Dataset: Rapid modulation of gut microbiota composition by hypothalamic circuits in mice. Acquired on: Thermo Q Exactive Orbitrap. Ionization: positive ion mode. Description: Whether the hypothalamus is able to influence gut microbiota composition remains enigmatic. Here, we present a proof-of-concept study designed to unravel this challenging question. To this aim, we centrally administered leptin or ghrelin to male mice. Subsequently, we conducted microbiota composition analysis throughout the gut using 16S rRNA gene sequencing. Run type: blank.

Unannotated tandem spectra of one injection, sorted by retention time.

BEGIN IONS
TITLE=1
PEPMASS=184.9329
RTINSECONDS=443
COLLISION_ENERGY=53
50.3691 67
60.9337 73
62.6102 97
64.6387 68
66.2296 64
84.1594 70
92.0029 81
100.2453 100
120.2695 89
122.6327 95
END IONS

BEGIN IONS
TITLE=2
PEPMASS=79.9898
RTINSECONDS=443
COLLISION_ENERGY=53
52.4692 89
56.3353 97
57.4988 79
58.1526 83
61.9617 83
66.8768 85
76.4094 100
END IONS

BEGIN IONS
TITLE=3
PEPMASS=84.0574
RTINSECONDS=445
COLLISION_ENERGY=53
53.0026 51
56.0498 66
68.9338 32
84.0557 100
END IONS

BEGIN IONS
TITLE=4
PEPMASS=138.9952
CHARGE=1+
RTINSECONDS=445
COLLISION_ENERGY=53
56.9426 44
56.9505 26
57.0450 38
72.9374 40
88.0090 36
93.0450 45
98.0603 39
121.0398 100
END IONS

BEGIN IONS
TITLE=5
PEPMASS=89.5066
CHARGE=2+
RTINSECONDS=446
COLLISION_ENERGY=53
50.7943 23
51.8293 20
54.1166 23
58.0292 27
63.8722 23
72.0444 98
72.0808 100
92.0033 36
117.5386 30
128.3561 29
150.6421 22
157.4626 33
END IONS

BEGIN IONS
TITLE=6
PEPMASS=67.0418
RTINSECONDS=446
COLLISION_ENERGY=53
53.7065 100
END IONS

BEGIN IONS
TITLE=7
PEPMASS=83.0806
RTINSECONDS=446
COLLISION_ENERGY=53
50.1132 59
51.0675 61
63.7190 59
74.0967 100
END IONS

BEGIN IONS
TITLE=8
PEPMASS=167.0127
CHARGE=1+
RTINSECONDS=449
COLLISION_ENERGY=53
60.2048 51
80.8689 55
84.9600 100
134.2271 69
145.6150 71
150.6788 59
164.6931 65
END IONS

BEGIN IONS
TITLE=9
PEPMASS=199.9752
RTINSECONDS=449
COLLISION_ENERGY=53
59.8638 91
65.6553 100
66.0521 80
70.7077 87
107.4073 95
END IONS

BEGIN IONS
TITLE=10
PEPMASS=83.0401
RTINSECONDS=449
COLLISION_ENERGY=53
50.4509 81
67.2333 100
75.0509 93
77.8139 98
END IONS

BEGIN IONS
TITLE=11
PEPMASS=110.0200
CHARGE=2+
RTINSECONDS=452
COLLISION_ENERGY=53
56.1814 11
56.8993 11
68.5155 12
69.0448 48
72.3235 13
72.9372 26
73.8397 11
87.0041 97
89.5069 12
90.9476 20
96.0097 23
98.5120 100
110.0201 46
113.9639 90
131.9747 40
183.0150 15
220.1500 16
END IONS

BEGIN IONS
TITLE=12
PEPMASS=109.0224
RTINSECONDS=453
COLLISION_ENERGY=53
58.5481 80
62.4920 100
68.9623 99
73.6894 83
82.0912 80
END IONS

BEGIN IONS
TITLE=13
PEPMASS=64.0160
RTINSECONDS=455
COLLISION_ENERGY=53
52.7794 43
64.0185 100
END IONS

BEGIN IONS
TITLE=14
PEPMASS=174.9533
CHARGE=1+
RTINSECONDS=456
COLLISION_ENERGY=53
60.9939 51
62.9292 63
92.0025 100
143.8214 59
143.8443 63
154.0611 59
END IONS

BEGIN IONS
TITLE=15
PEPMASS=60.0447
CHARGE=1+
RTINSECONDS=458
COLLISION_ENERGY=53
50.0001 1
60.0447 100
END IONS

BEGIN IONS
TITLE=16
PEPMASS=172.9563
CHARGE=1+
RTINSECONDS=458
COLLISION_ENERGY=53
90.9031 100
132.1030 59
END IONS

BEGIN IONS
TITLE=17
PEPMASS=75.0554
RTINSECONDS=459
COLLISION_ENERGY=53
57.0451 15
57.8453 8
58.0291 39
58.0733 6
75.0554 100
END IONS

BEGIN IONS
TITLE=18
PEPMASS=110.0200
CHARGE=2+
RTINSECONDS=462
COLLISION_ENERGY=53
51.8984 11
52.6729 14
53.7915 13
56.0499 21
69.0449 34
70.0652 24
74.0410 12
83.0605 20
86.7026 14
87.0041 100
91.9343 14
98.5122 49
110.0201 28
113.9638 56
128.2752 16
131.9745 35
154.9898 26
192.7493 14
195.0841 18
END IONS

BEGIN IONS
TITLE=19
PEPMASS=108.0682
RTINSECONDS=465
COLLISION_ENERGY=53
52.0167 74
60.9767 71
79.0401 100
84.0482 72
END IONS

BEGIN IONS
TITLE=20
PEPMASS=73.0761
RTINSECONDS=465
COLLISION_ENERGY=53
56.0499 100
73.0761 40
END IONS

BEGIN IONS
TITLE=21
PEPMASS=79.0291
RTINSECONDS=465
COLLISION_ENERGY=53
52.0186 100
60.6275 6
61.0108 9
63.9980 49
66.8460 5
73.1938 6
76.5165 7
END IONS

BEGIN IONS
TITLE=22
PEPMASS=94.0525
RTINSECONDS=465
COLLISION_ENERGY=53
50.8750 64
52.0187 100
63.4195 57
69.1312 55
92.0012 91
END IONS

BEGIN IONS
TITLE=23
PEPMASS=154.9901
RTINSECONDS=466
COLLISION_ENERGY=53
72.9374 65
90.9474 70
95.0607 75
114.0916 100
137.0706 89
END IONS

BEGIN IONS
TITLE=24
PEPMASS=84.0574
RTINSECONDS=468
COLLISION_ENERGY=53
50.9582 19
53.0025 45
56.0499 23
81.9856 19
84.0557 100
END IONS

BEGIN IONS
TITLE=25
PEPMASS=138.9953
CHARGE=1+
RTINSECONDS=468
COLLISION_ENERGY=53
56.9426 41
72.9372 47
80.0868 39
81.0447 47
93.0448 60
95.0604 74
98.0604 72
113.9638 58
121.0400 100
131.9741 50
END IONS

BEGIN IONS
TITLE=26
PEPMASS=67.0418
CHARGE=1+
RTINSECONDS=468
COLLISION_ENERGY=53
56.9103 99
57.0027 100
END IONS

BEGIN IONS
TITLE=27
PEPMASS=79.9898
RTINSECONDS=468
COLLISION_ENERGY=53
60.5371 100
END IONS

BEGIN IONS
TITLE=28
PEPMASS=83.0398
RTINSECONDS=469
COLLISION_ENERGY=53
54.1204 47
56.0499 100
70.5641 47
71.4025 50
77.9145 53
END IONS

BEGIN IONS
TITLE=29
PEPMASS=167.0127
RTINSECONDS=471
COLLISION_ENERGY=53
56.5031 49
56.6632 53
57.2124 55
84.9596 100
105.5211 56
108.5631 52
113.5982 69
END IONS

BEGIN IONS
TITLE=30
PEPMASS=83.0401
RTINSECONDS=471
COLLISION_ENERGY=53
56.0497 75
57.4038 82
57.7280 100
59.9906 77
76.6200 78
END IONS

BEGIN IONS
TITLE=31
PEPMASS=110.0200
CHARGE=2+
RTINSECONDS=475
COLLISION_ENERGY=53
51.5905 11
55.9349 10
69.0449 85
72.9373 22
75.4960 13
77.9987 14
78.2034 10
86.7248 12
87.0041 100
90.9480 18
94.8973 10
96.0092 14
98.5123 82
110.0203 27
112.6912 12
113.9637 84
131.9746 26
154.9906 22
183.8365 13
204.3089 13
END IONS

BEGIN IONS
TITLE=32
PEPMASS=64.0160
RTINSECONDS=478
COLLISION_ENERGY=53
56.0507 51
64.0184 100
END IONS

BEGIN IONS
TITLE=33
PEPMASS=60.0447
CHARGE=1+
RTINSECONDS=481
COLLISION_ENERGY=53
51.0506 1
60.0447 100
END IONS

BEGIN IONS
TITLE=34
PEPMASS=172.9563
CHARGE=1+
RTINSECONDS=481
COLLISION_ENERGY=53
72.0811 60
74.8752 44
86.0967 100
132.1015 54
170.9628 45
END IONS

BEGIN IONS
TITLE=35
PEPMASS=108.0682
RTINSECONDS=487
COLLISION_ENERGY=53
59.8668 85
61.2537 95
62.2374 87
68.6656 85
84.2437 79
94.9406 100
END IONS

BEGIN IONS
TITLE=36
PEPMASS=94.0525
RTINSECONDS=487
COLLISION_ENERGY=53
52.0185 100
54.9242 34
75.2122 37
91.6998 41
END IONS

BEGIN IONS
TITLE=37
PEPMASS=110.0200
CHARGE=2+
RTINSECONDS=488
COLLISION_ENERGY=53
56.0498 26
62.8763 16
64.0600 15
69.0449 100
70.0651 44
70.2425 16
83.0603 62
84.2495 19
87.0043 54
90.9476 17
92.0024 33
98.5122 28
113.9636 49
131.9747 22
154.9906 19
END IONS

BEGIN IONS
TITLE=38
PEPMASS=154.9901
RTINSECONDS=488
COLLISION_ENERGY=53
92.0021 39
95.0607 100
97.0339 36
111.0918 38
135.1012 36
137.0715 74
137.1086 43
END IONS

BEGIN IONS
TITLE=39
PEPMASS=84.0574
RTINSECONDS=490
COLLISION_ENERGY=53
56.0498 17
84.0558 100
END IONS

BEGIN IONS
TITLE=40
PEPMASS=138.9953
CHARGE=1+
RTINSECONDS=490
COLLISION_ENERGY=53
72.9371 93
81.0447 41
83.0603 67
93.0450 51
95.0605 81
98.0602 59
98.0713 55
110.9020 40
111.0551 43
121.0395 100
END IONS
